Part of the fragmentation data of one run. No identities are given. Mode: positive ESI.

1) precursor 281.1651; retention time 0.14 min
strong (>30%): 281.1638 151.0267 150.0257 149.0229
medium (5-30%): 207.0895 206.0884 205.0817 123.0322 122.0338
weak (<5%): 239.1527 121.0298

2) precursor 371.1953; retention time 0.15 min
strong (>30%): 371.1924 59.0633
medium (5-30%): 268.9810 259.1927 166.9548 111.0471
weak (<5%): 354.3620 241.1807 129.0532

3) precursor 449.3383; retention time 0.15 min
strong (>30%): 449.3395
medium (5-30%): 88.1080 59.0733 59.0635
weak (<5%): 389.0304 282.9832

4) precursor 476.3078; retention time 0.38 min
strong (>30%): 459.2645
medium (5-30%): 441.3004 415.9795 268.9880 251.9793 177.1048 133.0815 89.0577
weak (<5%): 394.2872 394.1956 265.1575 221.1300 186.9877

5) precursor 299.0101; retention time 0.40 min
strong (>30%): 299.0084 135.0020
medium (5-30%): 217.0825 217.0063 186.9999 130.9381
weak (<5%): 243.0677 217.1094

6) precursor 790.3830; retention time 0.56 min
strong (>30%): 404.2046 387.1786
medium (5-30%): 790.3796 267.1243
weak (<5%): 105.0701

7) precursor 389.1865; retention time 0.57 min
strong (>30%): 389.1854 105.0699
medium (5-30%): 372.2244 345.0356 269.1328 263.0226 121.0627 107.0768 106.0754
weak (<5%): 372.3191 345.0146 268.1230 147.0642 129.0522 127.0414 123.0685 122.0742 122.0617 79.0566 57.0688

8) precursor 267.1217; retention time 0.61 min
strong (>30%): 267.1183 249.1784 249.1232 174.1343 165.0079 164.9507 147.0649 133.1046 121.0673 98.9865 83.0494 69.0340
medium (5-30%): 249.2023 231.2208 211.1093 155.0454 77.0403 57.0714 57.0340

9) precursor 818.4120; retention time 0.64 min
strong (>30%): 818.4097 432.2368 415.2121
medium (5-30%): 404.2061 387.1807 119.0862
weak (<5%): 281.1369

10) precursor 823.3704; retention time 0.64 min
strong (>30%): 823.3660 437.1917
medium (5-30%): 409.1620

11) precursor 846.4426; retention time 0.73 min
strong (>30%): 846.4443 432.2362 415.2107
medium (5-30%): 281.1366 119.0861

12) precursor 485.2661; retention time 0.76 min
strong (>30%): 485.2663 71.0641
medium (5-30%): 422.9491 417.2314
weak (<5%): 425.0663 424.9805 380.9070 364.9670 358.9997 301.1417 270.9170 232.9431 119.0844 59.0633

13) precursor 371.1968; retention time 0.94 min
strong (>30%): 268.9764 59.0630
medium (5-30%): 355.2148 354.3250 354.2652 352.8560 311.2102 275.2715 271.9389 268.2616 259.1876 166.9532 129.0556 101.0598
weak (<5%): 268.8950 266.9705 209.0776 111.0384

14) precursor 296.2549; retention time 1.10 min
strong (>30%): 149.0229
medium (5-30%): 296.2570 279.1581 205.0856

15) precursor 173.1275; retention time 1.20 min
strong (>30%): 173.1279 154.9817 113.9509
medium (5-30%): 157.0842 154.9282 131.0809 114.0926 113.9573 112.9257 89.0332
weak (<5%): 114.0835

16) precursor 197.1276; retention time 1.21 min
strong (>30%): 197.1304 179.1441 137.1004 113.9503 113.0340
medium (5-30%): 161.1003 155.1145 155.1048 154.9836 141.0912 114.9517 113.0418 69.9669

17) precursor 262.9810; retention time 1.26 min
strong (>30%): 262.9783 104.9918
medium (5-30%): 222.0275 203.0312 143.0533 82.9989
weak (<5%): 203.1106

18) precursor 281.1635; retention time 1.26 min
strong (>30%): 281.1607 151.0290 150.0265 149.0223
medium (5-30%): 207.0904 206.0887 121.0288
weak (<5%): 205.0845 122.0338

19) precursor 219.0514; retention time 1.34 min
strong (>30%): 159.0328 158.9954 98.9750
medium (5-30%): 141.0094
weak (<5%): 177.9808 177.9469 71.9515 54.9869

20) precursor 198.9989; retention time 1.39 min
strong (>30%): 158.0116 157.9736 98.9756
medium (5-30%): 198.9954 140.0007 116.9467 113.9830 98.9617 57.9375
weak (<5%): 181.0279 180.9837 180.9711 126.9685 54.9904

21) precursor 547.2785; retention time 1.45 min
strong (>30%): 547.2781
medium (5-30%): 530.3740 59.0626
weak (<5%): 529.3531 404.2296 292.2344 291.2288 269.1367 248.2131 209.1186 177.1127 133.0846 119.0863 89.0607

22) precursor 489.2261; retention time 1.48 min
strong (>30%): 489.2224
medium (5-30%): 429.2388 324.9450 301.1315 249.1116 119.0505 105.0703
weak (<5%): 471.2390 444.9869 444.8985 429.0867 428.9679 427.0310 410.8654 384.8919 383.1508 382.9671 375.9562 369.1527 368.8366 295.1938 247.0982

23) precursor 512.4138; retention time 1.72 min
strong (>30%): 512.4113 495.3889 185.0766 184.0728
medium (5-30%): 494.3567 327.2891 327.2012 186.0777 133.0852
weak (<5%): 510.7393 494.2891 407.2563 177.1115 124.9995 89.0601

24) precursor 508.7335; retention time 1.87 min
strong (>30%): 492.3412 230.2454 215.1276

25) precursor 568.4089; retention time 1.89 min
strong (>30%): 510.3541
medium (5-30%): 568.4066 492.3426 184.0729

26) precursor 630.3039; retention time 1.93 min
strong (>30%): 630.3032 532.3350 527.2015
medium (5-30%): 548.3132
weak (<5%): 600.2849 590.3045 570.3223 570.2919 570.2693 548.2966 514.2507 512.3693 510.3587 473.2788 473.2594 467.2046 360.0420 304.0161 262.0739 244.9610 203.0042

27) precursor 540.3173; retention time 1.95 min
strong (>30%): 540.3170
medium (5-30%): 473.2655 203.0028 104.1065
weak (<5%): 532.3635 532.3378 532.3173 523.4175 510.7883 492.2777 327.1864 324.2202 261.1021 242.0502

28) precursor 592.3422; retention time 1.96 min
strong (>30%): 592.3409 532.3375
medium (5-30%): 540.3126 534.3454 476.3032 473.2620 104.1073
weak (<5%): 574.3268 540.3435 533.3271 533.2881 492.3531 492.3309 476.3233 475.2557 405.2012 266.0843 266.0562 206.9915

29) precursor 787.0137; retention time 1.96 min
strong (>30%): 532.3351
medium (5-30%): 787.0084 473.2650

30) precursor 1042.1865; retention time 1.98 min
strong (>30%): 1042.1801 533.3406 532.3347
medium (5-30%): 474.2641 473.2622

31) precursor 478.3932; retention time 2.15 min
strong (>30%): 88.1130
medium (5-30%): 461.2834 443.3357 443.2565 377.1930 377.1184 281.0448
weak (<5%): 437.2216 167.9961 167.9888

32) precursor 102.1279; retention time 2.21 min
strong (>30%): 102.1292 60.0472
medium (5-30%): 60.0832
weak (<5%): 74.0979 58.0694

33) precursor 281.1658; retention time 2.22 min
strong (>30%): 151.0278 150.0267 149.0235
medium (5-30%): 281.1643 207.0899 206.0906 121.0286
weak (<5%): 205.0877 122.0349

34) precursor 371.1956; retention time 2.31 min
strong (>30%): 371.1996 59.0628
medium (5-30%): 268.9738 166.9500 129.0536
weak (<5%): 353.3024 330.2054 329.9747 326.0114 285.1659 250.9866 210.1085 147.0624 129.1087 88.1141

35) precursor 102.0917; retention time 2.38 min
strong (>30%): 102.0927 60.0474
medium (5-30%): 60.0831

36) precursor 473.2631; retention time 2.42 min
strong (>30%): 473.2629
medium (5-30%): 59.0633
weak (<5%): 352.8652 339.1417 301.1465 295.1842 88.1107

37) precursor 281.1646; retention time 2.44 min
strong (>30%): 281.1653 151.0279 150.0259 149.0231
medium (5-30%): 207.0903 206.0888
weak (<5%): 205.0854 123.0328 121.0290

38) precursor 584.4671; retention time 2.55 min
strong (>30%): 584.4742
medium (5-30%): 567.4702 567.4377
weak (<5%): 567.4171 566.3636 503.3692 302.1407 289.2815 177.1147 89.0579 59.0635

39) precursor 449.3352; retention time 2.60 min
strong (>30%): 449.3336 59.0627
weak (<5%): 367.2319 366.9533 299.2590 171.1507 88.1138

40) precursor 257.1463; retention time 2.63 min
strong (>30%): 215.1381 173.1279
medium (5-30%): 240.1532 240.1322 131.0816 98.9751 89.0356
weak (<5%): 164.0777 154.9333 59.0623

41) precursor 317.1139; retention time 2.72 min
strong (>30%): 317.1158 256.9654
medium (5-30%): 300.2653 98.9745
weak (<5%): 282.2482 257.9736 254.2202 196.9450 128.9534 59.0635

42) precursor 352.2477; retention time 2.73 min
strong (>30%): 352.2440 74.0977
medium (5-30%): 279.0936 59.0625
weak (<5%): 269.2110 168.1079

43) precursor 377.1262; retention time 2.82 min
strong (>30%): 377.1272 256.9651
medium (5-30%): 317.0205 316.9111 261.0455 217.0539 149.0251
weak (<5%): 294.1812 257.9633 214.9552 196.9347 98.9742

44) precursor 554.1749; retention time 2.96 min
strong (>30%): 554.1749 371.1003 355.0690
medium (5-30%): 537.1527 519.1395 281.0512 266.9980 223.0630 207.0312
weak (<5%): 297.0819

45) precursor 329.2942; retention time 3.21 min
strong (>30%): 329.2951 98.9856
medium (5-30%): 294.2054 273.2684 255.1155 253.0027 252.9899 176.9916 174.9913 165.0362
weak (<5%): 214.1551 193.1207 183.0656 111.0819 59.0679 57.0691

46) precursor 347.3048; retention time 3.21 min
strong (>30%): 347.3035 329.3079 329.2931 273.2777 255.2614 69.0464
medium (5-30%): 330.0150 329.2688 312.1853 264.1782 137.1337 97.0940
weak (<5%): 88.1168

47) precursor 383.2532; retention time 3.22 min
strong (>30%): 383.2552 323.2230 301.1387
medium (5-30%): 309.2033
weak (<5%): 323.1902 223.1012

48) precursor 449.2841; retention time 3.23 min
strong (>30%): 449.2848 367.2786 59.0632
medium (5-30%): 389.2582 315.2240 104.9926

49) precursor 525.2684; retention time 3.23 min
strong (>30%): 525.2742 465.2484
medium (5-30%): 405.2293 391.2103 367.2755 213.0032
weak (<5%): 391.2242

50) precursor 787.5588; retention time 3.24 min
strong (>30%): 787.5539 727.5358 443.2689
medium (5-30%): 653.5103 635.4838 309.2094
weak (<5%): 401.2540 383.2477

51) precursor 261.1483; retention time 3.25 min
strong (>30%): 261.1508 160.0371 160.0019 158.9954 99.9795 98.9750
medium (5-30%): 200.0567 159.0322 98.9855

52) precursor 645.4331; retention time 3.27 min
strong (>30%): 645.4316 301.1404
medium (5-30%): 367.2798

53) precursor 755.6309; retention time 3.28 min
strong (>30%): 755.6234 695.4276
medium (5-30%): 695.3940 411.2379 365.1476 365.1167 59.0636

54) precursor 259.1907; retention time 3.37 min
strong (>30%): 158.0100 98.9745
medium (5-30%): 129.0492 59.0602

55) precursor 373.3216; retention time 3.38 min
strong (>30%): 373.3235 271.9359 129.0528
medium (5-30%): 356.1187 356.0875 312.9226 291.1841 290.1181 260.1931 243.1841 177.1251 148.0642 147.0730 131.0542 130.0617 130.0526 113.0449 112.0477 111.0455 84.0528 71.0882 59.0618

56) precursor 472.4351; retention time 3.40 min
strong (>30%): 414.2662 413.2686 102.1274
medium (5-30%): 414.2865 414.2496 301.1399
weak (<5%): 437.4019 222.0848

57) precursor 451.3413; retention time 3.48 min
strong (>30%): 451.3436 59.0627
medium (5-30%): 391.0081 60.0633
weak (<5%): 433.3897 433.2780 416.3108 407.0040 393.2538 392.3125 392.2902 391.2035 390.9090 356.9338 328.9614 173.0751 169.1050 113.1316 102.1283 88.1142 60.0869

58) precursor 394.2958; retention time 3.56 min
strong (>30%): 394.2990
medium (5-30%): 152.0319 151.0273 150.0284 149.0234
weak (<5%): 377.3277 377.3084 377.2209 282.1591 281.1665 279.1844 239.1535 195.1268 170.0370 169.0387 168.0369 116.1571 88.1118 72.0886 71.0894 58.0781 57.0737

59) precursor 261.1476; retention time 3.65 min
strong (>30%): 158.9974 98.9751
medium (5-30%): 226.1887 201.0240 200.9786 200.9614 180.9762 160.0398 160.0058 159.0310 141.0001 139.9989 99.9790
weak (<5%): 244.2053 244.1920 160.0285 141.0437 54.9878

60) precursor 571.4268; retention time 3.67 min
strong (>30%): 571.4277 413.2628
medium (5-30%): 562.9152 301.1573 133.0886
weak (<5%): 569.6241 564.3611 436.7695 428.2722 385.3659 371.2249 341.3344 293.2171 293.2039 177.1081 89.0608

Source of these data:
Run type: standard
Material: lipid standard mixture
Method: positive mode QTOF lipidomics
Study: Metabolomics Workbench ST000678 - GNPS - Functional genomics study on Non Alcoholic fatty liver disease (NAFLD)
